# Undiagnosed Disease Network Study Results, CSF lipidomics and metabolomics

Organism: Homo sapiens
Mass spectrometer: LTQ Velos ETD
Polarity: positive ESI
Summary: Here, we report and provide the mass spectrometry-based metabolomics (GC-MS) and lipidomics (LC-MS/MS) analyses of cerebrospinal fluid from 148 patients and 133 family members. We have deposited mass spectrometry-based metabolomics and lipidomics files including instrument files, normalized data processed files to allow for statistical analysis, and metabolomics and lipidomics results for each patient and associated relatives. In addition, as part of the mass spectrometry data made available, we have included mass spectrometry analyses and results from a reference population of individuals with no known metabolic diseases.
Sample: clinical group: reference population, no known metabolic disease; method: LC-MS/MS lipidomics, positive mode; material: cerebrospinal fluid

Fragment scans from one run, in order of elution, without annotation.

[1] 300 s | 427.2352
Major (>33%)	185.1478 / 269.1837 / 315.2865 / 333.6904 / 367.1235 / 409.1600 / 410.2988
Moderate (8-33%)	159.1334 / 203.1949 / 297.2344 / 311.2543 / 325.7600 / 329.2480 / 334.3788 / 369.1736 / 371.0823 / 384.1885 / 391.2953 / 392.3781 / 411.8613 / 418.3100
Minor (<8%)	195.0385 / 196.0612 / 217.1892 / 253.0378 / 285.0795 / 287.1836 / 295.2250 / 326.8242 / 341.2414 / 341.9775 / 353.0932 / 381.2642 / 382.9585 / 386.0152 / 395.3179

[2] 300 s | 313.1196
Major (>33%)	83.0836 / 257.0446
Moderate (8-33%)	175.0802 / 253.1080 / 295.2626
Minor (<8%)	149.0765 / 150.9941 / 169.1396 / 183.1068 / 201.1265 / 203.1624 / 205.2307 / 225.0893 / 227.1843 / 231.1588 / 235.1863 / 239.2030 / 241.2271 / 243.0367 / 251.2695 / 255.2158 / 259.2000 / 260.2617 / 267.2125 / 269.2173 / 271.3360 / 281.2314 / 283.0943 / 294.2069 / 296.2905

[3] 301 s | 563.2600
Major (>33%)	507.1516
Moderate (8-33%)	451.1735 / 503.2070 / 505.2615 / 506.5161 / 531.3099 / 545.3088 / 546.1716
Minor (<8%)	383.1722 / 385.2950 / 387.2734 / 393.1559 / 425.3979 / 433.2435 / 443.4360 / 447.0567 / 449.2397 / 461.3388 / 465.0868 / 470.7393 / 473.3198 / 478.1358 / 487.7789 / 495.1977 / 499.9249 / 504.2103 / 507.8492 / 517.1331 / 519.3500 / 520.3091 / 521.3021 / 525.0318 / 527.3238 / 544.3860 / 554.2390 / 554.8458

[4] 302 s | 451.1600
Major (>33%)	331.1306 / 377.0915 / 387.1935 / 395.1016 / 433.1544 / 451.1645
Moderate (8-33%)	165.0312 / 339.0398 / 369.1828
Minor (<8%)	117.0100 / 135.0207 / 147.0208 / 175.0154 / 181.0260 / 231.0781 / 260.9927 / 261.9962 / 262.9961 / 275.0681 / 283.1094 / 313.1199 / 321.0289 / 338.0267 / 347.0810 / 394.0892

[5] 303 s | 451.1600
Major (>33%)	387.1765 / 395.0943 / 433.1082
Moderate (8-33%)	394.1420
Minor (<8%)	331.1829 / 339.0237 / 377.0507 / 387.8150 / 393.1312

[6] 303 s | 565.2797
Major (>33%)	451.1646
Moderate (8-33%)	387.1921 / 395.1022 / 433.1516 / 509.2178
Minor (<8%)	95.8647 / 103.0387 / 108.1312 / 128.9577 / 133.0860 / 158.8390 / 176.1293 / 208.9112 / 260.0999 / 276.8489 / 324.9740 / 364.0916 / 369.0835 / 539.6356

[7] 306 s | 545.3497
Major (>33%)	489.1484
Moderate (8-33%)	485.1572
Minor (<8%)	238.8380 / 345.3309 / 355.3067 / 419.2874 / 445.0737 / 459.6565 / 478.2877 / 478.9937 / 482.3788 / 486.2615 / 487.1605 / 488.1842 / 493.3588 / 501.3569 / 503.2093 / 506.0192 / 509.2894 / 510.5135 / 513.1677 / 517.0541 / 527.2990 / 528.1738

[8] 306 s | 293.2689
Major (>33%)	153.0770 / 293.2693
Minor (<8%)	111.0663 / 154.0805

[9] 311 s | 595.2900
Major (>33%)	481.1750
Moderate (8-33%)	425.1132 / 539.2280
Minor (<8%)	217.9386 / 273.1427 / 275.7584 / 293.9840 / 369.3471 / 595.2944

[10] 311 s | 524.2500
Major (>33%)	337.0229 / 469.1184
Moderate (8-33%)	102.9754 / 193.1814 / 330.9013 / 393.0722 / 396.7527 / 402.0946 / 519.8714

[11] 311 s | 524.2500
Major (>33%)	469.0659
Moderate (8-33%)	451.1841 / 507.0921
Minor (<8%)	337.0908 / 413.0750 / 515.9891

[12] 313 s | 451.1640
Major (>33%)	387.1985 / 395.0627 / 433.1667
Minor (<8%)	331.1425 / 339.1165 / 377.0729 / 395.6734

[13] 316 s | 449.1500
Major (>33%)	337.0238 / 393.0865 / 449.1484
Moderate (8-33%)	260.9925
Minor (<8%)	147.1170 / 389.2155

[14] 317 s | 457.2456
Major (>33%)	156.1384 / 213.0079
Moderate (8-33%)	157.1420 / 250.9846
Minor (<8%)	98.0960 / 101.0006 / 103.0275 / 113.1300 / 127.1620 / 140.8926 / 162.9018 / 187.0656 / 189.0307 / 213.1641 / 232.1638 / 238.2401 / 283.8155 / 309.1776 / 331.0846 / 372.1682 / 393.1778 / 401.0338 / 432.3490

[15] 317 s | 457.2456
Major (>33%)	156.1065 / 251.0635
Moderate (8-33%)	157.1501 / 212.9530 / 390.1137 / 397.1093 / 399.1934 / 401.0922 / 439.2649
Minor (<8%)	177.1309 / 228.0658 / 252.2448 / 255.0397 / 270.9805 / 337.8163 / 340.2368 / 354.2245 / 356.8153 / 366.1008 / 372.1387 / 383.1483 / 384.3055 / 385.2916 / 387.2098 / 390.7706 / 398.2747 / 400.1042 / 413.3686 / 414.3171 / 415.3169 / 416.1926 / 421.2060 / 425.3737 / 433.9188 / 438.2386 / 440.0836

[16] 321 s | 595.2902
Major (>33%)	481.1753
Moderate (8-33%)	117.0100 / 425.1121
Minor (<8%)	149.8659 / 195.0421 / 213.0533 / 216.2501 / 257.0302 / 259.7284 / 267.1430 / 271.1931 / 309.6703 / 354.6791 / 397.1344 / 409.1056 / 417.3905 / 474.1716 / 539.2288

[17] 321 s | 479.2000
Major (>33%)	369.1828
Moderate (8-33%)	181.0262 / 447.1699 / 479.1960
Minor (<8%)	117.0100 / 147.1171 / 149.0364 / 163.0522 / 179.0470 / 193.0627 / 245.0941 / 383.1986 / 391.1074 / 423.1339

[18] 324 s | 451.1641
Major (>33%)	395.0470
Moderate (8-33%)	387.1722 / 433.1389
Minor (<8%)	331.1748 / 395.8405

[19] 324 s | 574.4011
Major (>33%)	507.5586 / 557.2493
Moderate (8-33%)	184.0872 / 488.3112 / 492.1162 / 502.9146 / 508.4015 / 516.2137 / 556.4255
Minor (<8%)	237.2553 / 291.2454 / 295.8141 / 297.1964 / 323.3941 / 337.9589 / 340.6752 / 417.2386 / 432.2901 / 437.4138 / 471.1151 / 487.3527 / 489.3273 / 497.3937 / 504.3055 / 512.7302 / 514.1659 / 515.1559 / 517.3382 / 518.3845 / 529.2877 / 532.2863 / 538.2910 / 543.6998 / 547.0917 / 565.2333 / 565.9874

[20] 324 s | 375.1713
Major (>33%)	263.0471 / 319.1096 / 375.1725

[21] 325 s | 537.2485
Major (>33%)	369.1825
Moderate (8-33%)	447.1688 / 477.1802
Minor (<8%)	92.8909 / 153.0317 / 181.0263 / 183.1871 / 193.0648 / 237.7933 / 250.0561 / 282.0499 / 286.9187 / 331.2317 / 349.0179 / 361.2272 / 417.0470 / 425.0524 / 436.5015 / 479.1919

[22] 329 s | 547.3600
Major (>33%)	487.2609 / 488.2057 / 529.3096 / 530.3357
Moderate (8-33%)	491.0754 / 540.9659
Minor (<8%)	121.0815 / 123.1483 / 177.1533 / 199.0794 / 219.1723 / 247.1390 / 275.1288 / 286.1273 / 309.3492 / 315.1103 / 337.0941 / 339.7356 / 387.3197 / 403.4461 / 431.2145 / 447.1307 / 461.3178 / 474.8670 / 479.0824 / 499.1691 / 502.8435 / 503.4746 / 504.4177 / 511.3455 / 515.3903 / 520.0070 / 521.0124 / 533.4570 / 537.8511 / 538.4813

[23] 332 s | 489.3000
Major (>33%)	376.1752 / 377.1783
Moderate (8-33%)	320.1121 / 321.1155 / 375.1743 / 433.2414
Minor (<8%)	126.0167 / 195.0196 / 238.0986 / 303.0423 / 319.1079 / 432.2387 / 433.1554

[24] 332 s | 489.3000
Major (>33%)	432.2337 / 433.2127
Moderate (8-33%)	377.2245
Minor (<8%)	375.2603 / 376.1741 / 431.2692

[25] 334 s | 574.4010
Major (>33%)	481.5067 / 487.5451 / 488.3529 / 548.5117 / 556.5953 / 557.4393 / 565.3916
Moderate (8-33%)	243.1133 / 281.2555 / 310.2302 / 349.1859 / 377.3997 / 432.3926 / 437.4036 / 457.8308 / 460.7262 / 462.5089 / 468.2922 / 471.2439 / 473.2506 / 480.6815 / 489.1101 / 497.1847 / 501.3110 / 503.0372 / 513.2704 / 518.3036 / 519.4521 / 527.0974 / 539.3771
Minor (<8%)	235.1917 / 275.2141 / 315.1912 / 485.2568 / 515.3162 / 516.1973

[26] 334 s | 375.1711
Major (>33%)	263.0469 / 319.1095 / 375.1724

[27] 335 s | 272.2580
Major (>33%)	100.0805 / 254.2795
Moderate (8-33%)	104.1411 / 255.1397
Minor (<8%)	88.0586 / 161.0842 / 198.0743 / 202.1537 / 237.1515 / 244.1700

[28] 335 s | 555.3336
Major (>33%)	480.9247 / 487.3770 / 492.8537 / 495.1800 / 537.4594 / 538.4265 / 547.0018
Moderate (8-33%)	286.2557 / 345.1740 / 355.3116 / 412.6893 / 442.3870 / 443.8558 / 449.1602 / 451.2577 / 465.4162 / 467.2937 / 481.7614 / 482.5332 / 486.7507 / 493.7081 / 496.1591 / 497.2598 / 499.0342 / 505.4579 / 507.6824 / 509.1239 / 512.3930 / 513.2065 / 525.1155 / 525.8080 / 528.9874 / 531.1088 / 532.6959 / 535.1281 / 542.9449

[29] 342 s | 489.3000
Major (>33%)	376.1755 / 377.1783
Moderate (8-33%)	320.1140 / 321.1148 / 375.1767 / 433.2408
Minor (<8%)	108.0824 / 108.9881 / 111.9820 / 118.0144 / 196.1553 / 226.1375 / 226.2535 / 258.2543 / 267.2209 / 319.1098 / 402.4847 / 432.2414

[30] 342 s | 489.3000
Major (>33%)	432.2553 / 433.2154
Moderate (8-33%)	377.1631
Minor (<8%)	375.2638 / 376.1792 / 431.3313 / 433.8547

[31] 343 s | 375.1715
Major (>33%)	263.0469 / 319.1095 / 375.1724

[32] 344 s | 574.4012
Major (>33%)	444.9617 / 487.1660 / 488.3310 / 520.3603 / 524.7128 / 556.4708 / 557.4418
Moderate (8-33%)	177.1723 / 322.8518 / 337.4149 / 343.0075 / 365.2665 / 381.6916 / 387.3238 / 427.7897 / 432.3559 / 440.2740 / 466.8802 / 478.4382 / 484.3495 / 498.3637 / 508.0523 / 511.2029 / 512.4423 / 528.0637 / 536.0242 / 537.3989 / 539.3188 / 565.0284 / 565.8175
Minor (<8%)	283.6938 / 396.1095 / 431.2616 / 457.3965 / 471.1978 / 489.4603

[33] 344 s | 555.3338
Major (>33%)	378.2671 / 467.4513 / 487.3930 / 495.3320 / 537.3262 / 538.3663 / 546.8725
Moderate (8-33%)	127.0900 / 133.0846 / 179.1078 / 229.0856 / 287.2908 / 325.2958 / 346.1235 / 355.1087 / 371.1143 / 409.4208 / 414.4011 / 417.3712 / 424.9865 / 433.0599 / 435.3983 / 440.4251 / 456.1125 / 458.2645 / 472.8055 / 483.0855 / 497.3397 / 499.1919 / 509.3718 / 512.3211 / 513.3193 / 514.2681 / 518.5367 / 525.2078 / 528.7075

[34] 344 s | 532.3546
Major (>33%)	375.1722 / 431.2348
Moderate (8-33%)	487.2974
Minor (<8%)	319.1092 / 532.3553

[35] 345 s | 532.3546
Major (>33%)	487.2721
Moderate (8-33%)	431.2016
Minor (<8%)	375.1604 / 488.0188

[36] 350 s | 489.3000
Major (>33%)	376.1743 / 377.1781
Moderate (8-33%)	263.0437 / 320.1113 / 321.1169 / 375.1659 / 433.2429
Minor (<8%)	92.8724 / 126.0705 / 167.9287 / 214.0518 / 260.8072

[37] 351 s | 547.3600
Major (>33%)	487.2606 / 538.2023 / 538.9060
Moderate (8-33%)	475.4907 / 488.3518 / 529.5683 / 530.3750
Minor (<8%)	252.3006 / 374.7837 / 431.3372 / 432.5229 / 449.2556 / 465.8925 / 471.4309 / 474.8221 / 476.4464 / 485.3939 / 489.1584 / 491.2461 / 511.3864 / 516.4811 / 517.1712 / 528.8470

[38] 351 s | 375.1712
Major (>33%)	263.0471 / 319.1097 / 375.1726

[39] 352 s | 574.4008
Major (>33%)	478.2783 / 488.2777 / 512.2007 / 520.1995 / 524.8423 / 556.4209 / 557.3633 / 566.0445
Moderate (8-33%)	255.7846 / 277.2498 / 320.8617 / 397.7248 / 410.7343 / 415.2914 / 427.2408 / 455.3372 / 467.2538 / 487.1806 / 497.4900 / 502.5823 / 518.9750 / 532.5946 / 542.5909 / 548.1753
Minor (<8%)	133.1389 / 181.1882 / 278.0685 / 279.8500 / 341.3052 / 352.2415 / 419.3001 / 515.8673 / 526.2721 / 543.5846 / 546.3470 / 552.0192

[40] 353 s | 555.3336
Major (>33%)	487.3946 / 499.2881 / 511.4402 / 537.5088
Moderate (8-33%)	209.0119 / 252.2540 / 303.2157 / 318.7589 / 325.2491 / 339.2823 / 355.1797 / 356.2454 / 407.6667 / 409.0951 / 447.0101 / 452.2614 / 473.0792 / 474.1170 / 477.4310 / 483.2027 / 488.4286 / 492.1992 / 495.2746 / 500.2649 / 509.4282 / 523.4164 / 546.6999
Minor (<8%)	323.1623 / 379.2701 / 416.2892 / 435.4105 / 466.4287 / 481.3410 / 512.4456 / 517.5786 / 538.6131
